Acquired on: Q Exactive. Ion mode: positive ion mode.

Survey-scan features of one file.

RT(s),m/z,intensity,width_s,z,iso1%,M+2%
120,88.512,8.9e4,9,-,-,-
120,229.199,8.9e4,58,-,-,-
120,973.736,8.2e4,26,-,-,-
120,743.541,7.9e4,26,-,-,-
120,826.630,7.5e4,8,-,-,-
121,277.199,5.3e4,11,-,-,-
123,162.039,5.7e4,49,-,-,-
124,816.701,7.8e4,36,-,-,-
124,85.394,6.4e4,15,-,-,-
124,93.021,6.1e4,23,-,-,-
124,200.165,4.6e4,9,-,-,-
126,237.169,9.9e4,56,-,-,-
126,208.170,7.5e4,35,-,-,-
126,177.074,7.1e4,41,-,-,-
126,400.243,6.8e4,74,-,-,-
126,457.122,5.9e4,20,-,-,-
127,814.686,3.6e5,58,-,-,-
127,87.623,3.1e5,18,-,-,-
127,393.159,1.9e5,34,-,-,-
127,163.133,1.4e5,52,-,-,-
127,217.107,1.3e5,52,-,-,-
127,84.396,1.1e5,11,-,-,-
127,87.175,1.1e5,9,-,-,-
127,216.196,9.9e4,47,-,-,-
127,461.358,9.7e4,24,-,-,-
127,972.733,9.1e4,55,-,-,-
127,272.222,8.1e4,46,-,-,-
127,517.168,8.0e4,29,-,-,-
127,79.841,7.6e4,18,-,-,-
127,88.512,6.6e4,17,-,-,-
129,280.136,1.8e5,56,-,-,-
129,183.102,5.9e4,6,-,-,-
130,198.185,1.0e5,47,-,-,-
130,82.955,9.4e4,9,-,-,-
130,89.953,7.4e4,12,-,-,-
130,892.676,7.1e4,20,-,-,-
130,209.153,5.6e4,12,-,-,-
130,167.107,5.3e4,8,-,-,-
130,866.590,4.8e4,9,-,-,-
130,774.540,4.6e4,12,-,-,-
132,343.295,8.5e4,49,-,-,-
132,733.587,7.7e4,18,-,-,-
132,309.126,7.3e4,44,-,-,-
133,274.274,1.2e5,76,-,-,-
133,90.177,8.2e4,14,-,-,-
133,231.124,7.4e4,67,-,-,-
133,312.114,7.3e4,29,-,-,-
133,240.143,6.7e4,47,-,-,-
133,84.731,6.1e4,9,-,-,-
133,743.576,4.6e4,9,-,-,-
133,764.522,4.6e4,8,-,-,-
135,352.132,1.7e5,52,-,-,-
135,193.144,1.2e5,50,-,-,-
135,648.628,1.2e5,46,-,-,-
135,484.146,1.1e5,46,-,-,-
135,310.249,9.4e4,44,-,-,-
135,84.396,8.5e4,11,-,-,-
135,87.175,8.4e4,12,-,-,-
135,499.146,7.4e4,35,-,-,-
135,473.116,6.6e4,29,-,-,-
135,78.285,6.0e4,12,-,-,-
135,125.090,5.5e4,35,-,-,-
135,473.265,4.6e4,8,-,-,-
136,212.165,2.3e5,40,-,-,-
136,225.196,9.5e4,44,-,-,-
136,398.341,5.4e4,23,-,-,-
138,214.180,1.1e5,35,-,-,-
139,302.196,1.8e5,38,-,-,-
139,300.289,1.3e5,41,-,-,-
139,251.175,7.4e4,40,-,-,-
139,148.061,7.2e4,34,-,-,-
139,247.088,6.6e4,30,-,-,-
139,228.123,6.3e4,24,-,-,-
139,156.138,5.1e4,35,-,-,-
141,693.083,1.2e5,37,-,-,-
141,537.166,5.1e4,18,-,-,-
142,500.142,3.2e5,38,-,-,-
142,221.170,2.2e5,43,2,39,-
142,428.084,1.6e5,35,-,-,-
142,230.175,1.4e5,47,-,-,-
142,383.217,5.7e4,55,-,-,-
142,258.170,4.8e4,29,-,-,-
144,243.206,1.4e5,38,-,-,-
144,283.175,6.8e4,35,-,-,-
144,445.055,5.5e4,27,-,-,-
145,445.076,4.1e5,35,1,16,-
145,244.081,2.3e5,35,-,-,-
145,451.063,1.2e5,32,-,-,-
145,197.045,1.1e5,34,-,-,-
145,175.123,5.6e4,32,-,-,-
145,216.159,5.2e4,30,-,-,-
145,694.086,4.6e4,14,-,-,-
147,239.149,3.7e5,38,-,-,-
147,357.087,1.8e5,34,-,-,-
147,430.084,1.1e5,37,-,-,-
147,456.151,8.3e4,40,-,-,-
147,91.054,6.7e4,15,-,-,-
147,111.055,5.2e4,18,-,-,-
147,246.243,4.1e4,12,-,-,-
149,254.087,3.1e5,38,-,-,-
149,457.147,2.6e5,38,-,-,-
149,523.205,1.9e5,34,-,-,-
149,114.091,1.8e5,41,-,-,-
149,221.065,1.1e5,23,-,-,-
149,539.201,9.4e4,27,-,-,-
149,461.050,8.2e4,30,-,-,-
149,243.047,5.4e4,14,-,-,-
149,520.333,4.8e4,8,-,-,-
149,483.032,4.1e4,6,-,-,-
149,125.107,4.0e4,17,-,-,-
150,192.160,2.2e5,35,-,-,-
150,465.152,1.6e5,34,-,-,-
150,180.102,1.1e5,41,-,-,-
150,481.147,7.4e4,21,-,-,-
150,184.133,7.1e4,53,-,-,-
150,505.097,6.3e4,32,-,-,-
150,522.209,5.3e4,20,-,-,-
152,245.194,1.6e5,43,-,-,-
152,302.243,1.3e5,34,-,-,-
152,543.184,1.1e5,29,-,-,-
152,510.162,9.3e4,32,-,-,-
152,255.061,7.9e4,38,-,-,-
152,526.159,7.0e4,34,-,-,-
152,266.172,6.3e4,6,-,-,-
152,219.050,4.8e4,18,-,-,-
153,600.241,1.3e5,47,-,-,-
153,512.162,4.1e4,9,-,-,-
155,199.071,2.0e5,38,-,-,-
155,441.332,7.8e4,44,-,-,-
155,573.108,4.9e4,6,-,-,-
155,228.232,4.4e4,20,-,-,-
156,506.116,1.9e5,46,-,-,-
156,451.124,1.6e5,52,-,-,-
156,344.228,1.2e5,50,-,-,-
156,457.076,1.0e5,40,-,-,-
156,155.045,9.0e4,32,-,-,-
156,537.167,5.0e4,17,-,-,-
156,172.097,4.9e4,32,-,-,-
156,528.155,4.5e4,14,-,-,-
158,169.134,1.0e5,37,-,-,-
158,198.149,9.9e4,47,-,-,-
158,490.064,5.4e4,32,-,-,-
158,544.073,4.3e4,15,-,-,-
159,528.099,1.4e5,52,-,-,-
159,496.128,1.4e5,43,-,-,-
159,215.055,1.2e5,34,-,-,-
159,523.143,1.1e5,43,-,-,-
159,276.071,8.7e4,32,-,-,-
159,274.092,4.9e4,29,-,-,-
159,840.571,4.6e4,18,-,-,-
159,605.550,4.1e4,15,-,-,-
161,520.188,1.7e5,46,-,-,-
161,508.117,1.5e5,47,-,-,-
161,256.175,1.3e5,40,-,-,-
161,228.087,1.2e5,36,-,-,-
161,525.143,9.0e4,47,-,-,-
161,495.131,7.9e4,38,-,-,-
161,610.176,7.2e4,52,-,-,-
161,133.086,6.8e4,30,-,-,-
161,89.060,6.5e4,38,-,-,-
161,277.199,4.8e4,20,-,-,-
161,702.539,4.5e4,14,-,-,-
161,222.053,4.2e4,24,-,-,-
162,499.063,1.3e5,23,-,-,-
162,444.079,1.2e5,34,-,-,-
162,196.097,1.1e5,32,-,-,-
162,181.026,1.0e5,35,-,-,-
162,523.087,9.3e4,32,-,-,-
162,467.058,8.7e4,30,-,-,-
162,574.105,7.7e4,49,-,-,-
162,442.063,5.9e4,38,-,-,-
162,200.055,5.6e4,26,-,-,-
162,522.088,5.6e4,21,-,-,-
164,185.056,9.6e4,34,-,-,-
164,259.042,6.2e4,38,-,-,-
164,588.194,5.3e4,26,-,-,-
164,462.103,4.9e4,29,-,-,-
165,130.086,2.2e5,41,-,-,-
165,100.076,7.8e4,44,-,-,-
165,432.238,5.5e4,24,-,-,-
167,486.126,4.4e5,42,1,16,-
167,524.140,4.3e5,52,-,-,-
167,518.188,2.2e5,40,-,-,-
167,491.061,1.7e5,59,-,-,-
167,332.331,1.5e5,41,-,-,-
167,545.069,1.4e5,44,-,-,-
167,212.149,1.2e5,35,-,-,-
167,521.084,1.1e5,30,-,-,-
167,139.123,7.1e4,41,-,-,-
167,473.071,6.4e4,39,-,-,-
167,143.034,6.4e4,37,-,-,-
167,521.189,6.1e4,18,-,-,-
167,93.021,5.4e4,41,-,-,-
167,129.102,5.2e4,38,-,-,-
167,327.066,5.0e4,8,-,-,-
167,247.062,5.0e4,24,-,-,-
167,314.181,4.8e4,11,-,-,-
167,720.550,4.4e4,11,-,-,-
168,138.092,1.9e5,41,-,-,-
168,171.048,1.4e5,32,-,-,-
